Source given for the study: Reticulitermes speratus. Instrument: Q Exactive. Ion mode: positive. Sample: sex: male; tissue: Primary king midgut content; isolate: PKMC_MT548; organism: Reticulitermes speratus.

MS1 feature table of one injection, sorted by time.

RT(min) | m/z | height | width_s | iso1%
25.22 | 306.8862 | 2.6e4 | 24 | -
25.22 | 794.3240 | 2.6e4 | 8 | -
25.22 | 400.4146 | 2.3e4 | 10 | -
25.22 | 303.2167 | 2.2e4 | 123 | -
25.24 | 304.1930 | 3.4e4 | 43 | -
25.24 | 653.4152 | 2.6e4 | 17 | -
25.24 | 288.9930 | 2.4e4 | 24 | -
25.27 | 784.4904 | 2.5e4 | 33 | -
25.27 | 274.2739 | 2.4e4 | 69 | -
25.27 | 555.3534 | 2.1e4 | 60 | -
25.30 | 304.2300 | 5.2e4 | 46 | -
25.32 | 295.9564 | 8.3e4 | 853 | -
25.32 | 596.5099 | 7.0e4 | 10 | 35
25.32 | 359.9936 | 5.4e4 | 60 | -
25.32 | 317.9356 | 4.8e4 | 13 | -
25.32 | 262.0692 | 4.0e4 | 11 | -
25.32 | 452.8729 | 4.0e4 | 15 | -
25.32 | 276.1209 | 3.9e4 | 15 | -
25.32 | 223.9884 | 3.1e4 | 9 | -
25.32 | 243.0426 | 2.5e4 | 39 | -
25.32 | 293.8841 | 2.5e4 | 55 | -
25.32 | 246.1700 | 2.3e4 | 32 | -
25.36 | 304.1759 | 2.4e4 | 78 | -
25.36 | 226.9515 | 2.2e4 | 44 | -
25.36 | 365.8664 | 2.2e4 | 43 | -
25.39 | 477.4416 | 3.7e4 | 12 | -
25.39 | 264.9607 | 2.5e4 | 31 | -
25.42 | 401.2619 | 5.8e4 | 33 | -
25.42 | 437.3239 | 2.4e4 | 37 | -
25.42 | 425.9140 | 2.3e4 | 24 | -
25.42 | 305.2423 | 2.3e4 | 22 | -
25.45 | 327.9042 | 2.4e4 | 88 | -
25.48 | 688.4989 | 2.7e4 | 9 | -
25.51 | 341.9047 | 2.3e4 | 60 | -
25.53 | 746.5632 | 2.7e4 | 11 | -
25.53 | 411.2509 | 2.2e4 | 26 | -
25.56 | 740.4644 | 3.6e4 | 67 | -
25.56 | 658.5104 | 2.4e4 | 52 | -
25.56 | 873.5466 | 2.1e4 | 39 | -
25.59 | 304.2666 | 5.6e4 | 12 | -
25.59 | 565.3629 | 3.2e4 | 26 | -
25.59 | 304.3025 | 3.0e4 | 25 | -
25.59 | 342.2638 | 2.7e4 | 96 | -
25.59 | 274.0179 | 2.5e4 | 29 | -
25.59 | 287.0890 | 2.3e4 | 54 | -
25.59 | 239.1431 | 2.2e4 | 87 | -
25.59 | 415.3418 | 2.1e4 | 25 | -
25.62 | 552.4836 | 8.0e4 | 11 | 44
25.62 | 459.2696 | 4.3e4 | 11 | -
25.62 | 555.3539 | 2.9e4 | 11 | -
25.62 | 228.9785 | 2.5e4 | 22 | -
25.65 | 478.4256 | 5.9e4 | 10 | -
25.65 | 339.1314 | 4.8e4 | 64 | -
25.65 | 355.1055 | 4.6e4 | 63 | -
25.65 | 482.2090 | 3.3e4 | 10 | -
25.65 | 570.4577 | 3.3e4 | 60 | -
25.65 | 550.1971 | 3.2e4 | 10 | -
25.65 | 433.2145 | 3.1e4 | 50 | -
25.65 | 833.2420 | 2.9e4 | 18 | -
25.65 | 262.1652 | 2.2e4 | 80 | -
25.69 | 480.3012 | 8.7e4 | 11 | 20
25.69 | 617.2798 | 6.1e4 | 13 | -
25.69 | 483.2881 | 5.3e4 | 10 | -
25.69 | 526.2931 | 4.9e4 | 11 | -
25.69 | 458.3045 | 4.1e4 | 11 | -
25.69 | 534.2225 | 4.0e4 | 10 | -
25.69 | 676.2987 | 3.8e4 | 18 | -
25.69 | 428.2467 | 3.6e4 | 13 | -
25.69 | 421.2513 | 3.4e4 | 11 | -
25.69 | 447.3628 | 3.2e4 | 10 | -
25.69 | 298.0725 | 2.8e4 | 61 | -
25.69 | 497.3373 | 2.7e4 | 8 | -
25.69 | 335.2216 | 2.6e4 | 11 | -
25.69 | 459.1994 | 2.4e4 | 10 | -
25.69 | 653.4149 | 2.4e4 | 17 | -
25.69 | 295.1493 | 2.3e4 | 44 | -
25.72 | 423.2517 | 9.0e4 | 13 | 34
25.72 | 456.3265 | 3.9e4 | 11 | -
25.72 | 713.6238 | 3.6e4 | 8 | -
25.72 | 475.1739 | 3.5e4 | 8 | -
25.72 | 517.4297 | 3.3e4 | 15 | -
25.72 | 304.1892 | 3.0e4 | 17 | -
25.72 | 439.2740 | 2.9e4 | 13 | -
25.75 | 265.1381 | 5.7e4 | 73 | -
25.78 | 315.1414 | 2.7e4 | 30 | -
25.78 | 288.2174 | 2.2e4 | 9 | -
25.81 | 222.1699 | 3.5e4 | 30 | -
25.81 | 438.3790 | 2.8e4 | 53 | -
25.84 | 332.2796 | 4.2e4 | 53 | -
25.84 | 332.9594 | 3.9e4 | 17 | -
25.84 | 251.0468 | 2.7e4 | 66 | -
25.84 | 293.9613 | 2.4e4 | 22 | -
25.87 | 490.2813 | 9.0e4 | 9 | -
25.87 | 679.3346 | 6.9e4 | 409 | -
25.87 | 533.8427 | 5.6e4 | 36 | -
25.87 | 282.2791 | 4.4e4 | 23 | -
25.87 | 364.9861 | 4.3e4 | 17 | -
25.87 | 614.4839 | 4.1e4 | 22 | -
25.87 | 222.1124 | 3.5e4 | 39 | -
25.87 | 235.1903 | 3.2e4 | 22 | -
25.87 | 369.1251 | 3.0e4 | 39 | -
25.87 | 276.1208 | 2.4e4 | 36 | -
25.91 | 438.2668 | 8.9e4 | 9 | -
25.91 | 303.3045 | 7.7e4 | 9 | -
25.91 | 508.4572 | 7.1e4 | 11 | -
25.91 | 506.2557 | 6.0e4 | 8 | -
25.91 | 343.1644 | 5.1e4 | 26 | -
25.91 | 266.9380 | 4.5e4 | 22 | -
25.91 | 304.3076 | 4.1e4 | 13 | -
25.91 | 423.7767 | 4.0e4 | 18 | -
25.91 | 357.9270 | 3.9e4 | 50 | -
25.91 | 681.2533 | 3.8e4 | 40 | -
25.91 | 306.2633 | 3.6e4 | 51 | -
25.91 | 282.9047 | 3.5e4 | 18 | -
25.91 | 305.2154 | 3.2e4 | 82 | -
25.91 | 251.0370 | 3.1e4 | 64 | -
25.91 | 240.2320 | 2.8e4 | 9 | -
25.91 | 240.9302 | 2.5e4 | 34 | -
25.91 | 227.2005 | 2.4e4 | 33 | -
25.94 | 760.2214 | 7.2e4 | 21 | -
25.94 | 463.3210 | 6.2e4 | 13 | -
25.94 | 329.1206 | 6.0e4 | 52 | -
25.94 | 539.1640 | 5.4e4 | 28 | -
25.94 | 574.2432 | 4.8e4 | 13 | -
25.94 | 383.4000 | 4.5e4 | 11 | -
25.94 | 342.9624 | 3.5e4 | 22 | -
25.94 | 378.5052 | 2.9e4 | 13 | -
25.94 | 251.1641 | 2.2e4 | 26 | -
25.97 | 293.8839 | 2.8e4 | 9 | -
26.00 | 446.2912 | 4.7e4 | 12 | -
26.00 | 304.1924 | 2.6e4 | 74 | -
26.00 | 332.9483 | 2.1e4 | 23 | -
26.03 | 407.3133 | 4.5e4 | 12 | -
26.03 | 696.4379 | 4.5e4 | 103 | -
26.03 | 290.9126 | 3.5e4 | 43 | -
26.03 | 355.2843 | 2.3e4 | 208 | -
26.09 | 832.2410 | 2.8e4 | 44 | -
26.12 | 304.2716 | 2.3e4 | 42 | -
26.12 | 266.1986 | 2.2e4 | 5 | -
26.15 | 459.2697 | 4.5e4 | 17 | -
26.15 | 476.3068 | 2.3e4 | 29 | -
26.15 | 571.2803 | 2.3e4 | 13 | -
26.20 | 702.5144 | 3.9e4 | 23 | 50
26.22 | 335.2218 | 2.7e4 | 42 | -
26.22 | 321.2060 | 2.7e4 | 15 | -
26.22 | 312.3259 | 2.4e4 | 18 | -
26.22 | 273.0620 | 2.2e4 | 154 | -
26.22 | 259.9658 | 2.2e4 | 63 | -
26.25 | 332.0681 | 2.4e4 | 33 | -
26.27 | 464.4310 | 6.8e4 | 11 | -
26.31 | 532.4342 | 6.2e4 | 10 | -
26.31 | 304.2663 | 5.0e4 | 15 | -
26.31 | 548.4080 | 4.4e4 | 7 | -
26.31 | 431.2382 | 2.2e4 | 49 | -
26.33 | 452.3218 | 2.2e4 | 78 | -
26.42 | 441.8884 | 2.9e4 | 92 | -
26.42 | 653.4151 | 2.4e4 | 11 | -
26.45 | 513.8426 | 2.7e4 | 8 | -
26.47 | 318.9075 | 4.0e4 | 102 | -
26.47 | 339.9040 | 2.2e4 | 23 | -
26.47 | 256.2635 | 2.1e4 | 58 | -
26.50 | 555.3534 | 2.6e4 | 19 | -
26.50 | 658.5104 | 2.5e4 | 124 | -
26.52 | 361.9128 | 2.1e4 | 30 | -
26.55 | 365.8665 | 2.7e4 | 18 | -
26.55 | 289.9900 | 2.6e4 | 77 | -
26.55 | 776.5804 | 2.4e4 | 11 | -
26.58 | 355.3682 | 2.5e4 | 10 | -
26.60 | 794.3249 | 2.1e4 | 54 | -
26.66 | 226.1591 | 2.2e4 | 61 | -
26.66 | 264.9760 | 2.2e4 | 68 | -
26.68 | 420.4047 | 6.0e4 | 10 | 30
26.68 | 306.8942 | 2.3e4 | 54 | -
26.73 | 468.8050 | 2.2e4 | 14 | -
26.73 | 371.9792 | 2.1e4 | 19 | -
26.76 | 388.3420 | 2.5e4 | 90 | -
26.76 | 346.9843 | 2.2e4 | 47 | -
26.79 | 304.2336 | 3.0e4 | 19 | -
26.81 | 366.8660 | 4.2e4 | 57 | -
26.81 | 298.0727 | 2.4e4 | 51 | -
26.81 | 309.0554 | 2.2e4 | 49 | -
26.84 | 220.9346 | 8.4e4 | 1144 | -
26.84 | 373.9629 | 2.9e4 | 88 | -
26.84 | 318.2276 | 2.2e4 | 176 | -
26.87 | 414.4305 | 7.2e4 | 14 | 26
26.87 | 716.5316 | 6.3e4 | 13 | -
26.87 | 721.4865 | 2.1e4 | 10 | -
26.98 | 357.2359 | 2.6e4 | 102 | -
26.98 | 345.9394 | 2.6e4 | 62 | -
27.00 | 515.1792 | 2.3e4 | 48 | -
27.03 | 519.4890 | 4.4e4 | 10 | -
27.03 | 533.8427 | 3.4e4 | 18 | -
27.06 | 399.3468 | 6.2e4 | 35 | 30
27.09 | 416.3737 | 5.1e4 | 20 | -
27.09 | 380.9484 | 2.2e4 | 30 | -
27.09 | 280.9345 | 2.2e4 | 18 | -
27.11 | 376.3788 | 3.9e4 | 12 | -
27.14 | 653.4155 | 2.8e4 | 32 | -
27.14 | 828.5170 | 2.2e4 | 14 | -
27.14 | 388.2540 | 2.2e4 | 15 | -
27.17 | 331.9736 | 4.1e4 | 17 | -
27.17 | 312.9429 | 3.1e4 | 16 | -
27.17 | 271.9164 | 2.8e4 | 47 | -
27.17 | 274.2740 | 2.7e4 | 41 | -
27.20 | 455.3133 | 5.1e4 | 23 | -
27.20 | 335.9710 | 2.2e4 | 58 | -
27.23 | 425.9141 | 3.1e4 | 39 | -
27.23 | 361.9130 | 2.1e4 | 26 | -
27.27 | 471.2873 | 6.3e4 | 30 | -
27.27 | 373.9008 | 2.5e4 | 122 | -
27.32 | 434.3348 | 5.7e4 | 43 | -
27.34 | 433.2144 | 2.9e4 | 57 | -
27.34 | 746.5626 | 2.5e4 | 28 | -
27.39 | 335.2217 | 2.2e4 | 70 | -
27.47 | 304.2299 | 5.3e4 | 160 | -
27.47 | 833.2409 | 2.4e4 | 60 | -
27.50 | 776.5797 | 4.4e4 | 10 | -
27.50 | 254.0312 | 2.2e4 | 90 | -
27.53 | 513.8427 | 2.9e4 | 37 | -
27.59 | 465.1445 | 2.6e4 | 57 | -
27.59 | 565.3626 | 2.5e4 | 119 | -
27.62 | 251.1278 | 3.0e4 | 77 | -
27.62 | 252.9796 | 2.7e4 | 11 | -
27.62 | 249.1848 | 2.1e4 | 80 | -
27.65 | 352.3572 | 4.6e4 | 10 | -
27.65 | 476.3068 | 3.1e4 | 72 | -
27.65 | 323.9317 | 2.9e4 | 53 | -
27.65 | 324.8642 | 2.4e4 | 21 | -
27.65 | 430.3895 | 2.2e4 | 12 | -
27.68 | 349.9972 | 3.3e4 | 41 | -
27.68 | 431.2384 | 3.0e4 | 12 | -
27.68 | 255.9441 | 2.7e4 | 61 | -
27.68 | 304.3028 | 2.6e4 | 69 | -
27.68 | 241.2037 | 2.5e4 | 15 | -
27.70 | 555.3537 | 3.0e4 | 13 | -
27.70 | 247.1045 | 2.2e4 | 36 | -
27.72 | 304.2716 | 2.7e4 | 34 | -
27.72 | 315.1415 | 2.1e4 | 29 | -
27.75 | 533.5043 | 7.1e4 | 11 | 38
27.75 | 609.3891 | 4.3e4 | 6 | -
27.75 | 547.5199 | 2.5e4 | 6 | -
27.75 | 493.3503 | 2.1e4 | 43 | -
27.77 | 304.2337 | 3.1e4 | 15 | -
27.77 | 309.0554 | 2.3e4 | 32 | -
27.80 | 491.4573 | 5.2e4 | 15 | -
27.83 | 330.0084 | 2.4e4 | 60 | -
27.85 | 304.2665 | 5.3e4 | 75 | -
27.88 | 401.7636 | 2.7e4 | 41 | -
27.88 | 462.4307 | 2.6e4 | 10 | -
27.88 | 289.0627 | 2.2e4 | 169 | -
27.88 | 702.5366 | 2.1e4 | 55 | -
27.88 | 272.0107 | 2.1e4 | 32 | -
27.93 | 548.4312 | 3.2e4 | 7 | -
27.93 | 432.2804 | 2.3e4 | 72 | -
27.97 | 388.8572 | 2.4e4 | 124 | -
27.97 | 421.3290 | 2.2e4 | 10 | -
28.00 | 774.5643 | 5.0e4 | 32 | 47
28.00 | 761.2208 | 2.5e4 | 23 | -
28.00 | 385.3498 | 2.2e4 | 29 | -
28.00 | 310.8403 | 2.1e4 | 13 | -
28.04 | 395.2768 | 2.4e4 | 92 | -
28.04 | 917.5729 | 2.1e4 | 35 | -
28.07 | 393.0657 | 5.7e4 | 16 | -
28.07 | 513.8420 | 4.8e4 | 11 | -
28.07 | 378.9780 | 4.4e4 | 12 | -
28.07 | 873.5468 | 2.2e4 | 20 | -
28.10 | 332.0681 | 2.4e4 | 35 | -
28.10 | 251.0005 | 2.1e4 | 66 | -
28.15 | 256.2633 | 2.3e4 | 24 | -
28.21 | 350.8923 | 2.4e4 | 50 | -
28.29 | 331.9738 | 3.0e4 | 41 | -
28.29 | 427.3780 | 2.2e4 | 16 | -
28.32 | 262.0690 | 2.4e4 | 66 | -
28.32 | 388.3420 | 2.2e4 | 38 | -
28.32 | 304.1948 | 2.2e4 | 22 | -
28.36 | 673.5282 | 2.9e4 | 11 | -
28.39 | 332.9594 | 2.1e4 | 50 | -
28.41 | 437.3029 | 7.3e4 | 12 | -
28.41 | 425.9142 | 2.3e4 | 40 | -
28.44 | 421.3290 | 8.7e4 | 12 | 26
28.44 | 416.3735 | 7.1e4 | 13 | 41
28.44 | 715.3890 | 3.6e4 | 7 | -
28.44 | 601.5282 | 3.3e4 | 9 | -
28.44 | 832.2407 | 2.8e4 | 127 | -
28.44 | 699.4153 | 2.5e4 | 7 | -
28.51 | 454.4255 | 4.8e4 | 10 | -
28.51 | 448.3505 | 2.6e4 | 43 | -
28.51 | 794.3248 | 2.2e4 | 19 | -
28.51 | 361.9128 | 2.2e4 | 82 | -
28.53 | 617.5019 | 2.9e4 | 12 | -
28.56 | 485.3031 | 2.9e4 | 42 | -
28.56 | 401.7636 | 2.8e4 | 31 | -
28.59 | 515.1792 | 2.4e4 | 71 | -
28.61 | 761.2205 | 2.8e4 | 20 | -
28.64 | 321.2059 | 2.4e4 | 44 | -
28.64 | 306.8941 | 2.3e4 | 71 | -
28.64 | 387.9520 | 2.2e4 | 21 | -
28.64 | 262.1652 | 2.1e4 | 54 | -
28.67 | 239.1431 | 2.1e4 | 125 | -
28.72 | 345.1310 | 2.4e4 | 60 | -
28.72 | 307.2559 | 2.4e4 | 155 | -
28.72 | 702.5360 | 2.2e4 | 22 | -
28.75 | 280.9346 | 2.1e4 | 70 | -
28.77 | 670.2419 | 3.4e4 | 11 | -
28.80 | 653.4154 | 3.1e4 | 65 | -
28.80 | 571.9047 | 2.1e4 | 11 | -
28.82 | 716.2292 | 2.6e4 | 12 | -
28.85 | 386.2537 | 2.2e4 | 116 | -
28.85 | 227.0162 | 2.2e4 | 53 | -
28.88 | 297.0823 | 2.7e4 | 58 | -
28.91 | 464.4465 | 4.6e4 | 8 | -
28.96 | 304.2298 | 5.2e4 | 14 | -
28.99 | 227.0703 | 7.7e4 | 1610 | -
28.99 | 252.8822 | 4.5e4 | 20 | -
28.99 | 359.9936 | 4.5e4 | 30 | -
28.99 | 335.2216 | 2.8e4 | 18 | -
28.99 | 676.2982 | 2.7e4 | 99 | -
28.99 | 828.5168 | 2.7e4 | 48 | -
28.99 | 274.0178 | 2.3e4 | 32 | -
28.99 | 784.4900 | 2.1e4 | 30 | -
29.01 | 458.4205 | 6.1e4 | 19 | -
29.01 | 323.9571 | 3.1e4 | 124 | -
29.01 | 850.5442 | 2.8e4 | 10 | -
29.01 | 431.2380 | 2.8e4 | 52 | -
29.01 | 300.0241 | 2.2e4 | 58 | -
29.05 | 239.1278 | 2.7e4 | 28 | -
29.05 | 326.9964 | 2.7e4 | 29 | -
29.05 | 326.9849 | 2.5e4 | 46 | -
29.05 | 304.3043 | 2.4e4 | 118 | -
29.05 | 337.1965 | 2.3e4 | 69 | -
29.05 | 315.1413 | 2.1e4 | 92 | -
29.07 | 315.2528 | 5.2e4 | 20 | -
29.07 | 245.1747 | 3.3e4 | 27 | -
29.07 | 305.2423 | 2.9e4 | 20 | -
29.07 | 251.0468 | 2.6e4 | 59 | -
29.07 | 320.2067 | 2.5e4 | 16 | -
29.10 | 658.5102 | 2.9e4 | 158 | -
29.10 | 295.1496 | 2.6e4 | 45 | -
29.10 | 234.9464 | 2.5e4 | 14 | -
29.10 | 310.8406 | 2.3e4 | 30 | -
29.10 | 339.9041 | 2.1e4 | 159 | -
29.10 | 289.0625 | 2.1e4 | 12 | -
29.13 | 960.5943 | 3.1e4 | 11 | -
29.13 | 243.0427 | 2.2e4 | 22 | -
29.13 | 336.8433 | 2.2e4 | 33 | -
29.13 | 229.1434 | 2.1e4 | 33 | -
29.17 | 441.8884 | 2.4e4 | 89 | -
29.17 | 251.1642 | 2.4e4 | 32 | -
29.20 | 425.3626 | 3.6e4 | 42 | -
29.20 | 555.3537 | 3.2e4 | 15 | -
29.20 | 489.1465 | 3.1e4 | 13 | -
29.20 | 338.9070 | 2.3e4 | 37 | -
29.20 | 319.8717 | 2.3e4 | 23 | -
29.23 | 469.3286 | 7.8e4 | 11 | -
29.23 | 429.0888 | 6.6e4 | 13 | -
29.23 | 430.0892 | 3.3e4 | 15 | -
29.23 | 379.0975 | 3.1e4 | 64 | -
29.23 | 357.2358 | 2.9e4 | 72 | -
29.23 | 330.0084 | 2.3e4 | 18 | -
29.23 | 609.3885 | 2.3e4 | 18 | -
29.26 | 687.2022 | 2.4e4 | 43 | -
29.26 | 332.0683 | 2.2e4 | 47 | -
29.29 | 385.2197 | 3.9e4 | 56 | -
29.29 | 348.9220 | 3.1e4 | 41 | -
29.32 | 383.3997 | 4.3e4 | 7 | -
29.32 | 512.3308 | 2.6e4 | 14 | -
29.38 | 254.0312 | 2.4e4 | 32 | -
29.41 | 900.5596 | 3.1e4 | 7 | -
29.41 | 452.3216 | 2.6e4 | 25 | -
29.41 | 653.4157 | 2.1e4 | 18 | -
29.43 | 400.3785 | 2.4e4 | 28 | -
29.43 | 833.2418 | 2.3e4 | 68 | -
29.46 | 413.3630 | 2.6e4 | 15 | -
29.46 | 434.8535 | 2.3e4 | 35 | -
29.49 | 371.3308 | 6.9e4 | 13 | -
29.49 | 430.3890 | 4.1e4 | 23 | -
29.49 | 492.4412 | 3.2e4 | 14 | -
29.49 | 251.1277 | 2.4e4 | 25 | -
29.52 | 509.3240 | 2.2e4 | 47 | -
29.52 | 283.2630 | 2.2e4 | 23 | -
29.52 | 354.1153 | 2.1e4 | 25 | -
29.55 | 311.9302 | 7.0e4 | 86 | -
29.55 | 277.9099 | 3.1e4 | 16 | -
29.55 | 373.9010 | 3.0e4 | 24 | -
29.55 | 881.5147 | 2.8e4 | 7 | -
29.55 | 681.2534 | 2.6e4 | 49 | -
29.55 | 365.8665 | 2.1e4 | 31 | -
29.59 | 489.3978 | 3.1e4 | 29 | -
29.59 | 555.3538 | 3.1e4 | 59 | -
29.59 | 441.8882 | 2.9e4 | 28 | -
29.59 | 318.2275 | 2.7e4 | 44 | -
29.59 | 332.9482 | 2.5e4 | 78 | -
29.59 | 513.8425 | 2.5e4 | 29 | -
29.59 | 239.1641 | 2.3e4 | 20 | -
29.62 | 494.5660 | 3.9e4 | 11 | -
29.62 | 426.3942 | 2.3e4 | 19 | -
29.62 | 495.2537 | 2.2e4 | 41 | -
29.65 | 316.0017 | 5.6e4 | 389 | -
29.65 | 627.2169 | 3.7e4 | 9 | -
29.65 | 394.3527 | 2.8e4 | 109 | -
